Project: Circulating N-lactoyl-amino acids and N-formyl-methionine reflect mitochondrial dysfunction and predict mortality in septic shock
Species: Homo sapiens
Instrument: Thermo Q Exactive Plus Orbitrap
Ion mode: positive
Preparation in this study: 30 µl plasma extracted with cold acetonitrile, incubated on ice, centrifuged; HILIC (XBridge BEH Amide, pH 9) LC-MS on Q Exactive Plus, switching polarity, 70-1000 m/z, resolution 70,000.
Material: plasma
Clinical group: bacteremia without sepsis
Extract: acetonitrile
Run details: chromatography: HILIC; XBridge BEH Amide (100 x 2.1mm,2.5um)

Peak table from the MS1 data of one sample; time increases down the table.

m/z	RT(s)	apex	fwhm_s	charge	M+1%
164.071	267	9.1e4	5	-	-
156.065	267	8.6e4	5	-	-
260.070	267	7.9e4	7	-	-
139.988	267	7.5e4	27	-	-
70.073	267	6.3e4	5	-	-
197.079	267	6.2e4	7	-	-
237.019	267	4.6e4	5	-	-
653.245	267	4.6e4	6	-	-
495.237	267	4.2e4	5	-	-
275.081	267	3.9e4	8	-	-
174.076	267	3.8e4	5	-	-
192.123	268	8.2e5	8	-	-
172.097	268	3.9e5	6	-	-
186.112	268	3.8e5	6	-	-
392.067	268	2.8e5	5	-	-
132.152	268	2.3e5	5	-	-
353.192	268	1.9e5	7	-	-
182.082	268	1.5e5	10	-	-
126.055	268	1.2e5	12	-	-
234.024	268	1.0e5	6	-	-
73.076	268	9.7e4	20	-	-
111.055	268	8.4e4	18	-	-
228.178	268	6.9e4	6	-	-
216.058	268	4.9e4	5	-	-
258.069	268	4.8e4	6	-	-
141.066	268	4.8e4	18	-	-
129.102	269	2.7e5	8	-	-
206.040	269	2.2e5	5	-	-
138.055	269	2.0e5	8	-	-
82.945	269	5.1e4	10	-	-
204.087	271	7.4e5	8	-	-
128.954	271	2.8e5	8	-	-
186.076	271	2.6e5	8	-	-
162.076	271	2.5e5	6	-	-
184.058	271	2.1e5	5	-	-
80.948	271	1.6e5	11	-	-
592.369	271	1.4e5	6	-	-
492.143	271	1.3e5	7	1	36
465.169	271	1.2e5	5	-	-
198.087	271	6.8e4	6	-	-
191.081	271	6.8e4	33	-	-
144.928	271	5.9e4	6	-	-
192.102	271	4.6e4	6	-	-
132.066	272	9.9e5	5	-	-
122.081	272	9.8e5	37	-	-
102.055	272	7.4e5	5	-	-
154.047	272	5.8e5	5	-	-
200.997	272	3.6e5	56	-	-
137.071	272	3.0e5	20	-	-
128.071	272	2.6e5	7	-	-
359.124	272	2.5e5	10	1	19
230.139	272	2.4e5	6	-	-
926.913	272	2.3e5	5	-	-
87.063	272	2.2e5	5	-	-
430.161	272	2.0e5	33	-	-
306.002	272	1.3e5	5	-	-
90.055	272	1.3e5	6	-	-
204.044	272	1.2e5	5	-	-
159.065	272	1.2e5	6	-	-
187.058	272	1.1e5	5	-	-
99.067	272	1.0e5	16	-	-
121.040	272	1.0e5	5	-	-
279.031	272	9.3e4	6	-	-
72.044	272	8.7e4	5	-	-
188.049	272	7.6e4	5	-	-
288.087	272	7.1e4	8	-	-
107.967	272	6.9e4	10	-	-
143.082	272	6.8e4	18	-	-
74.024	272	6.4e4	7	-	-
116.082	272	6.2e4	14	-	-
375.098	272	5.6e4	32	-	-
263.056	272	5.6e4	12	-	-
321.078	272	5.3e4	5	-	-
95.060	272	5.1e4	17	-	-
234.087	272	4.8e4	12	-	-
236.103	272	4.6e4	5	-	-
330.098	272	4.5e4	17	-	-
127.086	272	4.4e4	25	-	-
123.055	272	3.8e4	6	-	-
158.118	273	9.6e5	6	1	7
194.022	273	8.3e5	5	-	-
200.128	273	5.5e5	6	1	9
222.097	273	4.2e5	11	1	9
148.043	273	3.9e5	5	-	-
144.066	273	3.8e5	6	-	-
203.053	273	3.5e5	5	-	-
246.095	273	3.2e5	5	-	-
87.026	273	3.1e5	5	-	-
151.058	273	2.7e5	7	-	-
102.037	273	1.9e5	5	-	-
243.139	273	1.7e5	5	-	-
134.031	273	1.2e5	5	-	-
151.055	273	1.2e5	5	-	-
222.155	273	1.2e5	5	-	-
240.121	273	1.2e5	6	-	-
175.071	273	1.0e5	5	-	-
501.199	273	9.5e4	12	-	-
408.099	273	8.7e4	5	-	-
217.119	273	7.5e4	5	-	-
144.101	274	9.5e5	5	-	-
262.038	274	3.1e5	8	-	-
457.161	274	1.7e5	6	-	-
163.054	274	9.0e4	6	-	-
390.009	275	1.0e6	5	-	-
503.615	275	6.7e5	8	-	-
433.999	275	5.7e5	5	-	-
440.007	275	5.7e5	5	-	-
561.073	275	4.2e5	5	-	-
920.130	275	2.2e5	5	-	-
563.069	275	2.2e5	5	-	-
532.094	275	1.5e5	7	-	-
585.117	275	1.2e5	8	-	-
773.155	275	1.1e5	6	-	-
743.176	277	1.1e6	6	1	45
898.150	277	9.5e5	5	-	-
491.114	277	6.9e5	5	-	-
983.239	277	6.9e5	6	1	68
961.257	277	5.3e5	5	1	53
224.116	277	4.8e5	6	-	-
126.012	277	4.3e5	6	-	-
125.004	277	3.4e5	7	-	-
324.058	277	3.0e5	6	-	-
744.676	277	3.0e5	5	-	-
227.005	277	2.5e5	6	-	-
184.528	277	2.5e5	5	-	-
156.022	277	2.4e5	6	-	-
167.027	277	2.3e5	6	-	-
338.236	277	2.0e5	5	-	-
183.033	277	1.8e5	6	-	-
511.101	277	1.8e5	7	-	-
243.065	277	1.7e5	10	-	-
368.048	277	1.4e5	5	-	-
525.097	277	1.3e5	6	-	-
598.211	278	9.3e5	5	1	27
144.095	278	5.9e5	4	-	-
732.185	278	5.5e5	5	2	58
258.024	278	4.1e5	6	-	-
335.217	278	2.0e5	5	-	-
144.091	278	1.6e5	7	-	-
352.053	278	1.3e5	5	-	-
87.046	278	5.8e4	21	-	-
84.081	279	6.2e5	5	-	-
309.178	279	5.1e5	5	-	-
236.162	279	3.9e5	5	-	-
328.139	279	2.7e5	8	-	-
299.137	279	2.3e5	5	-	-
260.149	279	1.9e5	7	-	-
334.159	279	1.8e5	7	-	-
117.389	279	1.7e5	6	-	-
222.183	279	1.6e5	5	-	-
258.144	279	1.6e5	5	-	-
471.560	279	1.6e5	5	-	-
197.001	279	7.1e4	43	-	-
317.207	280	2.3e5	5	-	-
182.058	280	2.0e5	6	-	-
317.056	280	1.5e5	10	-	-
118.788	280	1.4e5	7	-	-
504.614	280	1.2e5	10	-	-
281.198	280	1.2e5	6	-	-
627.168	280	1.1e5	13	-	-
104.086	280	4.8e4	11	-	-
118.080	281	7.3e5	10	-	-
118.095	281	4.5e5	6	-	-
118.073	281	4.3e5	6	-	-
118.099	281	3.8e5	7	-	-
88.076	281	3.3e5	8	-	-
202.994	281	6.1e4	43	-	-
105.104	283	9.3e5	6	-	-
118.102	283	3.5e5	18	-	-
605.624	283	3.3e5	5	2	65
386.116	283	1.3e5	14	-	-
116.107	283	8.6e4	8	-	-
200.005	283	7.1e4	37	-	-
643.379	284	8.5e5	6	1	30
648.335	284	5.4e5	5	-	-
104.142	284	5.3e5	7	-	-
228.010	284	5.1e5	8	-	-
708.135	284	5.0e5	6	1	42
178.086	284	4.6e5	6	-	-
271.075	284	4.0e5	8	-	-
177.134	284	4.0e5	7	-	-
148.114	284	3.1e5	9	-	-
98.096	284	3.0e5	5	-	-
90.091	284	2.5e5	9	-	-
686.153	284	1.6e5	5	-	-
408.099	284	1.4e5	6	-	-
243.984	284	1.4e5	6	-	-
309.030	284	1.4e5	6	-	-
350.121	284	1.4e5	10	-	-
132.044	284	1.2e5	8	-	-
104.092	284	1.2e5	19	-	-
623.045	284	1.1e5	6	-	-
626.352	284	1.1e5	7	-	-
104.124	284	1.0e5	7	-	-
104.091	284	9.4e4	7	-	-
147.118	284	9.4e4	7	-	-
356.141	284	8.5e4	6	-	-
412.284	284	8.2e4	6	-	-
293.056	285	6.0e5	8	1	14
94.065	285	5.4e5	5	-	-
